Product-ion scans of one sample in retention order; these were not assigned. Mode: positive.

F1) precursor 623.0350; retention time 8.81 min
<mz>158.9629 216.9216 226.9530 274.9365 287.9512 289.9691 290.9316 331.9445 351.9642 393.9635 411.9869 413.9650 415.9812 455.9810 457.9753 475.9926 477.9930 539.9140 540.0057 541.0075 557.9905 623.0399</mz>
<height>71 114 166 69 100 68 89 119 80 210 90 129 258 200 106 218 301 95 999 79 145 625</height>

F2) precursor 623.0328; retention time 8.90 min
<mz>158.9593 184.8890 216.9241 226.9565 287.9466 289.9389 331.9501 351.9635 393.9601 411.9852 413.9453 413.9760 415.9791 455.9835 475.9420 476.0004 477.9489 477.9863 540.0010 541.0060 558.0121 623.0250</mz>
<height>153 128 362 340 125 123 114 158 214 127 108 368 237 149 108 284 164 462 999 230 473 610</height>

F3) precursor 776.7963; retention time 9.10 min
<mz>119.0800 158.9640 162.0345 184.0742 184.8848 185.0792 200.9169 200.9518 216.9236 226.9542 232.9140 242.9228 243.9425 244.9784 310.9420 328.8986 336.9266 368.9026 370.8902 509.7596 711.1049 723.4597</mz>
<height>36 51 36 999 39 105 81 203 216 234 93 53 43 44 83 36 59 56 49 37 36 40</height>

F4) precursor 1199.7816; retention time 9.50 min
<mz>216.8968 216.9227 218.9194 226.9561 300.8754 352.8898 362.9373 420.8705 430.8943 488.8727 556.8560 619.2928 633.8880 676.8811 692.8212 720.8495 810.6084 828.8213 860.7797 1068.6355 1196.6892 1199.7820</mz>
<height>53 117 51 201 42 41 88 89 81 64 58 43 55 49 50 57 71 50 53 47 48 999</height>

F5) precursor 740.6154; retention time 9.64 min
<mz>176.0721 200.9524 202.9585 206.8962 216.9185 218.9121 226.9327 226.9576 243.9369 268.9636 270.9788 323.1642 336.9227 419.2584 603.5614 613.4673 672.4636 672.5290 672.6215 673.5591 673.6284 693.5000</mz>
<height>48 341 48 101 147 54 113 372 48 49 85 54 105 57 48 64 48 145 999 64 346 48</height>

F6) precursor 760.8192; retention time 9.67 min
<mz>158.9652 184.0733 185.0703 200.9518 216.8712 216.9212 218.8853 218.9212 226.8604 226.9520 227.9606 270.9704 284.8728 284.9158 286.8947 294.9254 352.8962 356.0513 362.9146 420.8810 421.8749 758.6956</mz>
<height>201 720 56 87 77 606 45 145 41 999 51 60 41 56 40 127 152 53 73 102 39 40</height>

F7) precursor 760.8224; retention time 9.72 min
<mz>98.0637 124.0878 135.0036 158.9618 184.0242 184.0749 200.9540 216.9210 218.9216 226.9509 227.9589 270.9698 294.9430 352.8929 362.8996 362.9338 420.8138 420.8994 421.2291 422.8969 427.8462 546.8786</mz>
<height>36 30 36 181 32 693 100 402 177 999 44 38 55 146 35 108 31 57 40 38 37 31</height>

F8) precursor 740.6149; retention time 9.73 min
<mz>120.0024 134.9968 158.9640 176.0609 200.9028 200.9532 206.8861 216.8809 216.9195 218.9247 226.9491 270.9580 299.0909 326.8878 327.2277 672.5269 672.6198 673.5201 673.6306 674.6068 675.6283 737.5006</mz>
<height>55 73 161 55 94 330 71 58 381 109 452 57 61 55 54 110 999 78 528 110 67 55</height>

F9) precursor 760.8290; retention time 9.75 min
<mz>134.9849 135.0043 158.9685 184.0751 185.0762 200.9471 216.9246 218.9196 226.9504 227.9556 243.8974 261.9594 294.9383 313.1336 352.8992 354.8903 362.9315 394.8673 420.8953 757.5978</mz>
<height>37 47 198 503 61 84 413 182 999 46 34 31 117 36 177 42 65 32 79 32</height>

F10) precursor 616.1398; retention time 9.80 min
<mz>149.0486 167.0538 169.0538 216.9221 226.9445 239.0958 240.0933 241.0929 242.0917 287.0100 299.0580 300.0619 301.0568 302.0589 346.9738 355.0616 356.0688 357.0691 358.0674 359.0689 420.9922 616.1396</mz>
<height>56 64 64 104 69 133 57 145 61 91 69 118 161 58 49 58 131 159 130 119 72 999</height>

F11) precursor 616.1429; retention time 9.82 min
<mz>158.9628 167.0560 216.9247 226.9464 239.0893 240.0978 241.0966 284.9913 286.0107 287.0056 287.9999 299.0628 300.0511 301.0585 355.0639 356.0685 357.0699 358.0605 359.0605 420.9874 421.9943 616.1391</mz>
<height>99 88 148 108 97 169 207 78 86 183 64 78 72 165 96 125 184 103 79 75 86 999</height>

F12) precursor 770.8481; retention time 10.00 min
<mz>107.0725 158.9653 184.0771 216.9221 226.9532 227.9608 228.9588 233.9159 286.0553 294.9010 294.9376 296.9384 302.9009 362.8512 362.9272 363.9336 368.8907 430.8304 430.9136 500.9561 701.0747</mz>
<height>23 150 22 56 999 34 21 22 18 21 51 19 21 22 131 34 20 23 36 20 19</height>

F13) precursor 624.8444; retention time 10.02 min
<mz>158.9637 200.9527 216.9211 218.9148 226.9487 351.9658 352.9020 362.9229 393.9769 413.9639 421.2194 455.9813 458.9887 475.9854 477.9922 540.0029 541.0162 558.0197 621.8760 622.0270 622.9360 623.0301</mz>
<height>394 97 456 158 617 58 44 60 42 52 65 46 51 82 57 187 57 64 43 999 53 141</height>

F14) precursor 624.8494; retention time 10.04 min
<mz>135.0003 158.9650 200.9490 216.9199 218.9194 226.9530 269.9414 351.9713 362.9390 393.9742 415.9761 421.2310 455.9844 475.9998 477.9851 539.8811 540.0025 541.0120 558.0148 621.8970 622.0287 623.0287</mz>
<height>48 241 114 499 143 585 44 40 55 44 42 83 38 47 60 46 104 41 52 39 999 165</height>

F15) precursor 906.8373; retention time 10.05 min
<mz>135.0064 158.9339 158.9654 200.9458 216.9227 218.9226 226.9164 226.9509 227.9460 237.9517 284.9061 294.9297 362.9233 419.2701 430.8580 430.9138 498.8666 498.8970 530.8332 566.8879 634.8824 703.5611</mz>
<height>90 47 220 56 163 59 99 999 38 36 37 98 297 42 59 323 43 60 39 49 37 39</height>

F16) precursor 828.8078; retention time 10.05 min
<mz>134.9975 158.9632 200.9277 200.9585 216.9212 218.9179 226.9516 270.9444 270.9708 284.9161 294.9331 316.9825 352.8979 354.8933 362.9259 404.9205 420.8789 421.2366 421.8971 422.8564 422.8822 488.8803</mz>
<height>67 133 43 57 472 94 999 39 59 107 126 41 192 51 65 43 168 54 54 72 100 63</height>

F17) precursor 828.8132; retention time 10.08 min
<mz>158.9645 162.0445 200.9489 216.9211 218.9204 226.9510 227.9492 243.9346 270.9736 284.9083 294.9261 327.2216 336.9238 352.8835 353.8962 354.8969 362.9197 420.8375 420.8807 422.8882 430.9045 488.8786</mz>
<height>162 43 111 522 90 999 46 42 70 134 78 43 66 252 60 103 227 90 137 100 74 108</height>

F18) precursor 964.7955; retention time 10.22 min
<mz>158.9360 158.9631 176.0605 200.9625 216.9237 226.9504 227.9419 270.9782 352.8754 352.9044 354.8844 362.9002 362.9281 420.8837 422.8773 430.9178 458.9086 472.8784 488.8514 498.9002 556.8629 772.5410</mz>
<height>68 250 81 105 384 999 66 119 112 187 84 95 148 214 87 153 75 123 111 69 149 60</height>

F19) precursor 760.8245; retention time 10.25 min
<mz>158.9654 184.0758 200.9504 216.9236 218.9180 226.8965 226.9500 227.9551 284.9088 292.8545 294.9342 352.8099 352.8430 352.8963 354.8877 362.9075 362.9312 420.8608 420.8868 421.2293 430.9159 488.8727</mz>
<height>274 557 117 728 159 55 999 93 55 47 81 46 73 310 69 53 57 86 165 53 90 47</height>

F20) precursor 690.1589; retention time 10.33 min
<mz>158.9646 167.0505 200.9575 216.9243 218.9192 225.0430 226.9524 227.0340 239.1018 241.0924 319.2181 320.2292 352.8959 357.0707 359.0290 360.0112 361.0243 362.0237 687.5673 688.5588 688.5793 690.1542</mz>
<height>174 87 64 511 54 104 636 66 53 60 134 79 83 122 56 81 148 156 127 79 92 999</height>

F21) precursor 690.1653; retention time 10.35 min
<mz>158.9647 167.0568 200.9572 216.9235 218.9221 225.0448 226.9525 239.0932 241.0908 301.2151 319.2253 320.2284 352.8975 357.0712 360.0358 361.0280 362.0274 431.0928 687.5736 687.6599 688.5513 690.1656</mz>
<height>137 74 63 440 60 86 505 102 90 136 275 193 81 71 85 143 133 86 109 60 147 999</height>

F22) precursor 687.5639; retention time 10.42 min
<mz>158.9645 167.0551 200.9515 213.0037 216.9199 226.9514 239.1001 301.2130 319.2213 320.2272 355.0655 356.0703 357.0604 359.0149 359.0471 360.0242 361.0296 429.0887 617.5186 685.3459 685.4360 687.5664</mz>
<height>165 261 188 87 239 263 173 267 999 180 111 92 84 82 125 202 99 121 287 280 648 718</height>

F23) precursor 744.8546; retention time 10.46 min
<mz>135.0066 157.9997 158.9642 200.9516 216.9145 226.9528 270.9763 301.1838 321.1439 327.1845 336.9255 404.8709 404.9158 463.3293 472.8636 473.9105 674.6361 678.6010 679.5904 687.6031</mz>
<height>267 46 79 999 111 237 320 49 46 47 220 48 170 47 69 50 77 93 46 65</height>

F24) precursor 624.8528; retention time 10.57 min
<mz>145.0151 158.9630 162.0416 176.0631 200.9519 216.9241 218.9204 226.9489 247.9348 284.9137 362.9174 393.9581 393.9797 415.9860 455.9800 476.0107 477.9918 539.9826 540.0101 621.8840 622.0320 623.0168</mz>
<height>42 372 44 42 148 461 88 692 49 88 43 41 43 52 50 44 141 129 148 42 999 246</height>

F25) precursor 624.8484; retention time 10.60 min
<mz>158.9156 158.9629 161.0158 200.9363 200.9553 216.1009 216.9193 218.9183 226.9521 270.9741 286.0446 311.2904 322.1329 331.9347 331.9595 352.8958 354.8950 477.9715 539.9914 558.0017 622.0287 623.0138</mz>
<height>47 410 40 46 68 42 498 197 517 44 41 50 45 51 52 54 48 93 97 70 999 173</height>

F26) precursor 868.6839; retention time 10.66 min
<mz>135.0055 146.9822 158.9602 200.9539 216.9230 226.9034 226.9505 270.9752 294.9429 322.9660 326.8878 336.9179 352.9019 362.9263 404.8943 421.2331 430.9203 437.1893 462.8714 488.8636 668.5952 868.6866</mz>
<height>85 86 116 184 63 62 999 98 76 51 82 145 55 110 78 55 134 63 65 70 78 376</height>

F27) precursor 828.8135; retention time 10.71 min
<mz>158.9632 184.0695 200.9525 216.9241 218.9243 226.8997 226.9513 227.9555 260.9649 270.9430 270.9875 291.0812 294.9402 352.8715 352.8964 362.9310 420.8889 421.2357 422.8862 430.8691 430.9206 488.8836</mz>
<height>109 31 79 249 111 80 999 39 37 30 45 31 95 90 137 159 86 59 44 33 36 60</height>

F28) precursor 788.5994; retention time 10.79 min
<mz>125.0021 158.9672 174.9661 175.0042 175.0410 176.0636 184.0724 185.0762 200.9508 226.8805 226.9540 243.9420 244.9800 296.8658 312.8810 338.9719 352.8824 362.9267 379.8898 488.8721 786.6035 788.5978</mz>
<height>48 226 47 39 53 77 999 65 101 44 330 111 65 38 42 49 50 57 41 42 40 46</height>

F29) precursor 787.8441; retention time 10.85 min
<mz>146.9735 158.9624 184.0737 185.0725 200.9615 216.9278 226.9491 243.0583 243.9456 244.9774 252.9709 270.9727 289.8827 294.9429 311.9272 312.0328 362.8603 362.9283 379.9177 718.6794 729.4428 784.6781</mz>
<height>38 148 999 124 44 38 542 32 141 66 39 71 34 32 67 35 41 69 64 40 37 31</height>

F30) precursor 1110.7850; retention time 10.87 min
<mz>134.9932 158.9627 226.9003 226.9505 227.9561 270.9774 294.9397 297.9883 362.9278 421.2001 430.9059 432.9386 498.9008 499.8860 558.9207 566.8472 566.8884 634.8601 702.8221 770.8229 838.7771 838.8254</mz>
<height>62 71 59 999 63 106 161 60 386 65 785 56 256 84 56 69 185 138 75 58 75 62</height>

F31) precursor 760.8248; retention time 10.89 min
<mz>135.0081 158.9657 184.0454 184.0767 200.9148 200.9507 216.9200 218.9189 226.9501 227.9529 270.9589 294.9373 301.2078 352.8926 354.9579 362.9221 420.8951 421.2253 422.8883 430.9073 488.8588 693.6177</mz>
<height>79 390 85 365 72 206 549 153 999 58 127 170 73 109 57 247 184 102 117 88 74 64</height>

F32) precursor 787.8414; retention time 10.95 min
<mz>125.0552 134.9983 146.9838 158.9639 184.0741 185.0732 200.9448 226.9522 243.9210 243.9526 244.9753 247.9096 301.9454 311.9906 312.0315 315.0029 336.9026 362.9305 379.9077 430.8831 447.9024 718.6402</mz>
<height>51 66 79 136 999 154 50 853 96 122 116 46 54 63 57 101 62 64 72 55 46 49</height>

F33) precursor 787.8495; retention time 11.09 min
<mz>125.0824 132.9878 146.9821 158.9654 162.0641 176.0527 176.0657 184.0748 185.0788 187.0146 200.9482 226.9536 243.9412 244.9835 270.9584 270.9830 294.9455 310.9132 312.0355 352.8988 362.9234 444.8486</mz>
<height>30 41 33 86 33 39 52 999 90 34 120 406 134 34 33 67 55 35 70 36 42 37</height>

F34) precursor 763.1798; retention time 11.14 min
<mz>158.9641 167.0525 184.0751 216.9184 218.9197 226.9506 227.0357 239.0974 270.9832 284.9484 294.9322 299.0554 300.0215 300.0599 301.0465 302.0479 354.8950 357.0651 359.0331 361.0251 430.9019 763.1775</mz>
<height>121 266 278 233 171 852 74 140 114 88 71 196 77 173 158 95 86 147 87 75 73 999</height>

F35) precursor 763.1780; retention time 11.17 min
<mz>158.9633 167.0614 168.0558 184.0739 200.9580 216.8902 216.9240 218.9146 221.0854 225.0366 226.9494 241.0941 270.9822 287.0101 299.0475 300.0480 352.8958 360.0324 362.9319 420.8649 421.2267 763.1821</mz>
<height>327 277 83 480 96 88 405 172 81 112 899 87 90 83 191 90 228 94 96 84 86 999</height>

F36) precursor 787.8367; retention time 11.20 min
<mz>120.9885 146.9779 158.9640 175.0341 175.9615 176.0709 184.0734 185.0720 200.9505 216.9148 226.9515 243.9452 270.9808 310.9455 311.9940 312.0231 362.8558 362.9170 379.9186 430.9085 448.0321 464.8732</mz>
<height>52 74 154 52 39 81 999 104 61 42 632 52 39 40 53 59 48 94 67 53 42 41</height>

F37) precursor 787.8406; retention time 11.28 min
<mz>107.9652 158.9669 175.9518 176.0615 184.0714 185.0794 200.9497 226.9050 226.9508 239.0952 243.9374 294.9348 310.9318 312.0417 313.0612 314.9584 362.9106 379.0115 379.8810 379.9083 430.9024 447.8794</mz>
<height>61 212 103 91 873 100 70 75 999 88 122 65 74 209 62 65 103 81 59 56 71 70</height>

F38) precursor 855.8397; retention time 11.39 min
<mz>135.0024 158.9645 176.0517 200.9486 226.9088 226.9539 243.9431 269.9828 294.9390 310.9384 311.9319 312.0134 312.0409 315.0074 320.9970 336.9209 362.9243 379.9220 430.9144 447.8878 448.9330 702.8757</mz>
<height>91 175 91 108 72 999 354 72 78 106 69 92 88 72 80 112 116 97 114 77 69 76</height>

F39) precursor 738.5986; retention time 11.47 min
<mz>134.9989 158.9575 200.9443 226.9169 226.9485 228.9298 258.9572 262.9524 270.9783 326.9491 362.9039 362.9293 670.6101 671.5148 671.6091 672.5350 672.6188 673.5180</mz>
<height>75 135 66 57 462 36 36 37 64 59 57 70 999 66 401 49 114 42</height>

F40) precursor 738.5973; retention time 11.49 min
<mz>134.9957 158.9662 158.9924 176.0677 200.9505 226.9518 260.9483 268.9651 270.9808 294.9401 362.8935 421.2242 436.0087 670.4987 670.6118 671.6122 672.5452 672.6096 672.6389 735.6226</mz>
<height>66 159 25 99 40 263 25 28 27 29 31 28 25 78 999 392 31 41 56 33</height>

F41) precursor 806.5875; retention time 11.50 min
<mz>135.0032 146.9827 158.9618 226.9511 270.9788 294.9382 362.9238 362.9550 398.9245 430.9173 605.5341 625.5030 627.5260 670.4406 670.4970 670.6066 671.4636 671.6140 672.6171 673.6267 751.5008 751.5488</mz>
<height>96 180 295 549 100 55 108 58 51 109 104 80 80 59 89 999 57 381 104 63 51 62</height>

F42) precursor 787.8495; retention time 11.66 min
<mz>135.0032 158.9670 175.0392 176.0665 184.0345 184.0731 185.0750 200.9566 226.9504 239.0988 243.9398 244.9691 270.9762 294.9412 310.8850 311.0007 311.9232 312.0388 362.9288 382.0198 430.9235 448.2842</mz>
<height>40 183 37 104 79 999 44 54 591 63 133 63 41 64 52 36 37 62 117 44 36 39</height>

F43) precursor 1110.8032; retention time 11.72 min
<mz>158.9674 226.9496 243.9415 294.8960 294.9325 298.0342 362.9251 430.9139 431.9110 498.8534 498.9033 566.8004 566.8889 568.8834 569.9583 623.9528 634.8370 634.8781 702.8714 770.8210 770.8674 838.8597</mz>
<height>90 918 68 64 243 66 680 999 150 70 368 97 312 62 67 59 136 230 184 112 106 153</height>

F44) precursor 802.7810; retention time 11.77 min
<mz>158.9635 184.0636 200.9575 226.9528 227.9399 255.9703 256.9622 260.9413 264.2639 270.9792 294.9342 324.8800 342.9106 362.9304 430.9161 558.9528 560.4502 596.9959 635.3585 670.6154 798.7266 799.7371</mz>
<height>231 80 47 999 54 56 91 51 62 77 224 60 46 109 90 46 51 54 60 131 83 65</height>

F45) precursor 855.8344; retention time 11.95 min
<mz>107.9615 135.0019 158.9680 200.9504 226.9546 227.9551 243.9031 243.9453 244.9818 270.9674 294.9438 298.0269 310.9022 310.9434 312.0412 362.9347 379.9136 430.9229 447.9055 786.7488</mz>
<height>51 107 259 76 999 87 45 114 44 79 134 57 51 58 140 204 104 103 99 62</height>

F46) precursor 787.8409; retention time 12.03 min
<mz>107.9687 158.9653 176.0678 184.0725 185.0720 200.9494 202.9956 226.9515 227.9493 243.9378 270.9490 270.9828 294.9308 311.9336 312.0474 352.8811 362.9265 379.0008 379.9277 430.8890 447.9059 721.6556</mz>
<height>91 197 43 999 57 49 36 627 40 90 47 57 74 42 57 48 114 38 60 35 49 47</height>

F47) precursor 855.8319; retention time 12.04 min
<mz>146.9574 158.9640 176.0594 200.9484 216.9265 226.9526 243.9478 244.9789 270.9842 294.9421 298.0265 311.9387 312.0359 362.9081 378.9177 379.8970 379.9351 380.9499 430.9030 447.8909 720.6312 853.5591</mz>
<height>40 116 44 105 35 999 121 43 52 105 46 73 46 68 59 67 35 52 56 108 41 37</height>

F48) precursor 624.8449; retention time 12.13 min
<mz>148.9389 158.9625 200.9523 216.9205 218.9187 226.9047 226.9508 291.9388 329.9520 331.9543 332.9240 351.0058 413.9717 415.9624 416.9535 455.9692 477.9948 540.0046 540.9888 622.0220 622.9366 623.0134</mz>
<height>54 357 219 516 122 50 467 69 48 49 52 66 92 52 50 64 138 164 47 999 61 223</height>

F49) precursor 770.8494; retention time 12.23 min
<mz>158.9641 184.0719 226.9507 227.9534 228.9557 294.9368 362.9241 363.9247 430.9087 498.8853 498.9069</mz>
<height>160 17 999 26 12 56 175 12 104 16 18</height>

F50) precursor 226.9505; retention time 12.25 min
<mz>132.0844 156.0629 162.9935 163.9980 164.9957 172.9858 186.0097 187.9951</mz>
<height>55 57 999 72 156 212 93 91</height>

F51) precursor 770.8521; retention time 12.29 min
<mz>146.9808 157.0228 158.9644 174.9867 184.0711 200.9527 226.8603 226.9514 227.9554 228.9563 294.9391 362.9238 400.9347 430.9177 498.8841 634.8914 703.8680 762.8384</mz>
<height>16 11 216 15 29 37 13 999 49 12 44 179 11 95 11 13 11 11</height>

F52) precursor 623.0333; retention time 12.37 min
<mz>125.9931 269.9355 287.9479 289.9467 290.9198 329.9517 331.9586 351.9558 393.9743 395.9618 413.9833 415.9153 415.9773 455.9406 455.9864 475.9937 477.9909 540.0077 541.0159 558.0214 559.0294 623.0314</mz>
<height>102 79 71 135 74 82 151 110 204 105 221 68 202 98 291 385 506 960 119 390 93 999</height>

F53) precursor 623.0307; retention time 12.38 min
<mz>287.9460 291.9412 331.9534 333.9421 351.9614 353.9549 373.9703 391.9769 393.9691 395.9665 413.9738 415.9690 455.9920 457.9860 475.9886 477.9892 478.9883 540.0090 541.0031 557.9954 558.0192 623.0317</mz>
<height>103 79 169 87 83 72 77 89 310 98 224 175 219 121 296 421 117 988 117 228 282 999</height>

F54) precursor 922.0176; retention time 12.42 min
<mz>155.1168 216.9250 226.9568 258.0073 301.1387 789.9855 922.0123</mz>
<height>40 65 70 38 138 93 999</height>

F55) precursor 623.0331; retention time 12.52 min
<mz>269.9370 287.9492 289.9409 290.9275 291.9364 311.9474 329.9601 331.9555 351.9616 373.9639 393.9673 395.9656 413.9758 415.9637 455.9851 457.9818 475.9892 477.9854 540.0065 541.0092 558.0208 623.0323</mz>
<height>51 53 67 47 40 48 55 107 75 52 190 56 139 121 166 69 216 358 850 131 282 999</height>

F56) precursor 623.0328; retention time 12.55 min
<mz>269.9400 287.9452 289.9473 329.9587 331.9533 351.9549 353.9509 373.9683 393.9725 395.9668 413.9714 415.9724 416.9593 455.9879 457.9784 475.9912 477.9891 540.0082 541.0040 558.0192 559.0182 623.0306</mz>
<height>48 55 77 46 88 72 67 49 200 51 121 146 43 167 69 222 377 999 133 263 48 889</height>

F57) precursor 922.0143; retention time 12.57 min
<mz>236.9009 247.9345 265.9261 286.8763 301.1415 302.1425 314.7862 455.9423 539.9889 622.0157 677.9985 679.6188 705.5965 789.9745 790.0161 840.3219 922.0150</mz>
<height>21 17 16 19 269 35 15 16 18 31 30 19 23 18 16 16 999</height>

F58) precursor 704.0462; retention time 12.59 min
<mz>184.0464 184.0723 282.8843 376.9224 423.3609 456.7643 470.2433 602.0148 643.9122 644.0169 644.9310 645.0156 672.7783</mz>
<height>38 126 39 38 44 39 46 44 113 999 44 265 40</height>

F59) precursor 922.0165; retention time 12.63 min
<mz>150.9426 301.1397 302.1333 451.7966 565.9631 578.7399 622.0357 623.0308 677.9699 731.9744 789.9950 922.0129</mz>
<height>20 257 54 18 15 16 23 16 24 23 19 999</height>

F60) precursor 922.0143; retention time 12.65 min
<mz>301.0666 301.1409 302.1346 565.9778 614.6721 622.0289 643.9969 677.9647 678.0161 722.9841 789.9977 922.0113</mz>
<height>21 220 60 26 16 32 18 16 15 20 39 999</height>

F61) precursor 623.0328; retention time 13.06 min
<mz>269.9370 287.9476 289.9438 290.9306 291.9428 311.9482 331.9522 351.9584 353.9534 391.9754 393.9695 413.9780 415.9724 455.9865 457.9828 475.9927 477.9904 478.9872 540.0058 541.0093 558.0173 623.0331</mz>
<height>45 52 75 43 46 47 113 82 48 43 183 124 165 184 75 258 340 52 999 122 298 821</height>

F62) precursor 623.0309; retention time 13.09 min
<mz>125.9918 269.9379 289.9424 291.9404 329.9565 331.9543 333.9488 351.9606 353.9562 393.9693 395.9663 413.9758 415.9734 455.9887 457.9807 475.9921 477.9895 478.9852 540.0061 541.0093 558.0174 623.0317</mz>
<height>54 50 55 66 52 120 61 119 69 207 54 151 163 205 74 228 413 57 999 125 309 914</height>

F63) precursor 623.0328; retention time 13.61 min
<mz>125.9925 287.9434 289.9422 290.9278 291.9409 331.9541 351.9594 353.9549 373.9667 393.9700 395.9674 413.9785 415.9726 455.9880 457.9875 475.9932 477.9916 478.9861 540.0060 541.0109 558.0175 623.0313</mz>
<height>48 44 98 59 46 132 106 60 62 262 44 172 158 220 73 247 428 64 999 126 341 880</height>

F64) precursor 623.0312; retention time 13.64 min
<mz>287.9511 289.9395 290.9279 291.9343 331.9537 351.9603 352.9439 353.9529 373.9677 393.9709 395.9668 413.9754 415.9735 455.9861 457.9857 475.9936 477.9891 478.9910 540.0049 541.0106 558.0194 623.0337</mz>
<height>55 83 41 47 136 106 41 52 62 249 53 150 144 199 60 256 396 54 999 138 367 934</height>

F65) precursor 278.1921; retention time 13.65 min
<mz>117.0653 122.0356 149.0242 150.0243 162.0308 167.0349 191.0927 198.9486 207.0551</mz>
<height>64 59 999 140 60 102 93 54 55</height>

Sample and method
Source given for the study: animalia
MS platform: maXis
Preparation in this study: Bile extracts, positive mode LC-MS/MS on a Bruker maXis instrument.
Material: bile
Method: positive mode LC-MS/MS, maXis
Title: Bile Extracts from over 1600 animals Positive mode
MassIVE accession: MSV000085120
